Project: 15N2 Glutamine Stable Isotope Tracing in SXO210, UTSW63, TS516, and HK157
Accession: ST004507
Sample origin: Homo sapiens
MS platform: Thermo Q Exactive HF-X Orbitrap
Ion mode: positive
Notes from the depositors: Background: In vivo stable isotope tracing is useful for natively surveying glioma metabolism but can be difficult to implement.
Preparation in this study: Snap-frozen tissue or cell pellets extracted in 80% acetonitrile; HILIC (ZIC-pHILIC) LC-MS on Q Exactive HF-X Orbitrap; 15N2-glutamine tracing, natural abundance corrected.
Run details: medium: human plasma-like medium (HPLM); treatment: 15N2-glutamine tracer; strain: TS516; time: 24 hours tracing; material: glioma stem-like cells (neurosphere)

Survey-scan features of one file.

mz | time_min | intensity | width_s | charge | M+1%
286.848 | 11.23 | 3.0e4 | 13 | - | -
372.103 | 11.27 | 3.3e4 | 12 | - | -
91.054 | 11.29 | 1.9e5 | 13 | - | -
105.042 | 11.29 | 3.1e4 | 50 | - | -
90.074 | 11.35 | 3.3e4 | 12 | - | -
180.903 | 11.36 | 7.5e4 | 62 | - | -
214.983 | 11.38 | 3.3e4 | 74 | - | -
193.133 | 11.38 | 3.0e4 | 50 | - | -
170.128 | 11.40 | 2.5e5 | 94 | - | -
171.148 | 11.42 | 4.7e5 | 32 | - | -
298.186 | 11.42 | 3.4e5 | 20 | 1 | 14
239.113 | 11.42 | 6.0e4 | 20 | - | -
338.883 | 11.42 | 6.0e4 | 135 | - | -
382.875 | 11.46 | 4.3e4 | 18 | - | -
523.995 | 11.48 | 6.2e4 | 20 | - | -
486.061 | 11.50 | 3.9e4 | 12 | - | -
465.075 | 11.50 | 3.4e4 | 12 | - | -
464.079 | 11.52 | 9.0e4 | 12 | - | -
524.993 | 11.54 | 4.3e4 | 16 | - | -
76.075 | 11.56 | 9.9e4 | 18 | - | -
454.867 | 11.56 | 3.2e4 | 129 | - | -
368.999 | 11.58 | 5.1e4 | 88 | - | -
296.101 | 11.60 | 2.9e4 | 30 | - | -
618.994 | 11.62 | 6.9e4 | 13 | 1 | 52
407.001 | 11.62 | 5.2e4 | 13 | - | -
646.984 | 11.62 | 4.2e4 | 11 | - | -
185.128 | 11.62 | 3.1e4 | 28 | - | -
97.028 | 11.64 | 1.7e5 | 12 | - | -
406.004 | 11.64 | 1.5e5 | 13 | - | -
625.003 | 11.64 | 1.0e5 | 12 | 1 | 55
315.078 | 11.64 | 1.0e5 | 13 | - | -
426.989 | 11.64 | 6.8e4 | 13 | - | -
369.248 | 11.64 | 5.2e4 | 26 | - | -
662.958 | 11.64 | 5.0e4 | 11 | 1 | 50
422.034 | 11.64 | 3.7e4 | 11 | - | -
222.087 | 11.64 | 3.4e4 | 13 | - | -
405.007 | 11.66 | 4.5e5 | 12 | - | -
603.020 | 11.66 | 1.8e5 | 12 | 1 | 37
162.033 | 11.66 | 1.7e5 | 42 | - | -
598.065 | 11.66 | 7.1e4 | 11 | 1 | 41
122.106 | 11.66 | 6.1e4 | 74 | - | -
90.074 | 11.66 | 4.2e4 | 46 | - | -
136.061 | 11.68 | 1.5e5 | 25 | - | -
640.976 | 11.68 | 9.1e4 | 12 | 1 | 34
250.037 | 11.68 | 4.5e4 | 15 | - | -
251.165 | 11.68 | 3.5e4 | 21 | - | -
341.002 | 11.72 | 6.5e4 | 11 | - | -
83.060 | 11.74 | 5.0e5 | 8 | - | -
134.100 | 11.74 | 7.8e4 | 20 | - | -
184.919 | 11.74 | 5.3e4 | 26 | - | -
362.984 | 11.74 | 3.1e4 | 13 | - | -
180.044 | 11.74 | 2.8e4 | 8 | - | -
262.976 | 11.76 | 3.3e4 | 23 | - | -
150.112 | 11.78 | 3.1e5 | 166 | - | -
97.076 | 11.78 | 4.5e4 | 19 | - | -
98.919 | 11.78 | 4.4e4 | 21 | - | -
338.340 | 11.78 | 3.1e4 | 49 | - | -
115.086 | 11.79 | 3.7e5 | 19 | 1 | 5
134.094 | 11.79 | 4.8e4 | 16 | - | -
339.037 | 11.81 | 2.9e4 | 13 | - | -
122.078 | 11.89 | 8.2e4 | 12 | - | -
531.175 | 11.89 | 3.3e4 | 19 | - | -
510.196 | 11.89 | 3.0e4 | 11 | - | -
132.076 | 11.91 | 2.9e5 | 5 | - | -
176.875 | 11.91 | 5.2e4 | 30 | - | -
171.148 | 11.93 | 4.4e5 | 8 | - | -
487.211 | 11.93 | 4.2e5 | 20 | 1 | 20
91.054 | 11.93 | 2.0e5 | 39 | - | -
525.167 | 11.93 | 4.4e4 | 13 | - | -
254.160 | 11.93 | 2.9e4 | 33 | - | -
178.986 | 11.93 | 2.8e4 | 26 | - | -
200.967 | 11.93 | 2.8e4 | 115 | - | -
509.193 | 11.95 | 9.8e4 | 20 | - | -
224.835 | 11.97 | 5.8e4 | 29 | - | -
184.144 | 11.97 | 4.4e4 | 26 | - | -
83.060 | 12.01 | 4.9e5 | 5 | - | -
88.075 | 12.03 | 5.5e5 | 53 | - | -
136.061 | 12.03 | 1.5e5 | 9 | - | -
141.065 | 12.03 | 2.8e4 | 14 | - | -
131.081 | 12.05 | 4.2e5 | 285 | - | -
132.076 | 12.07 | 3.6e5 | 5 | - | -
122.106 | 12.09 | 5.5e4 | 9 | - | -
224.833 | 12.13 | 5.2e4 | 15 | - | -
125.107 | 12.13 | 4.3e4 | 12 | - | -
236.997 | 12.13 | 3.0e4 | 36 | - | -
171.148 | 12.17 | 4.8e5 | 18 | - | -
184.888 | 12.17 | 4.1e4 | 25 | - | -
240.883 | 12.17 | 3.1e4 | 30 | - | -
85.076 | 12.17 | 2.9e4 | 30 | - | -
88.075 | 12.18 | 5.1e5 | 13 | - | -
453.878 | 12.18 | 5.1e4 | 22 | - | -
216.836 | 12.18 | 3.0e4 | 25 | - | -
347.141 | 12.18 | 2.9e4 | 14 | - | -
224.833 | 12.22 | 5.2e4 | 9 | - | -
161.128 | 12.24 | 3.7e4 | 16 | - | -
325.159 | 12.28 | 5.0e4 | 21 | - | -
200.862 | 12.30 | 8.0e4 | 22 | - | -
162.906 | 12.30 | 6.8e4 | 28 | - | -
178.880 | 12.30 | 4.7e4 | 14 | - | -
189.134 | 12.30 | 3.4e4 | 19 | - | -
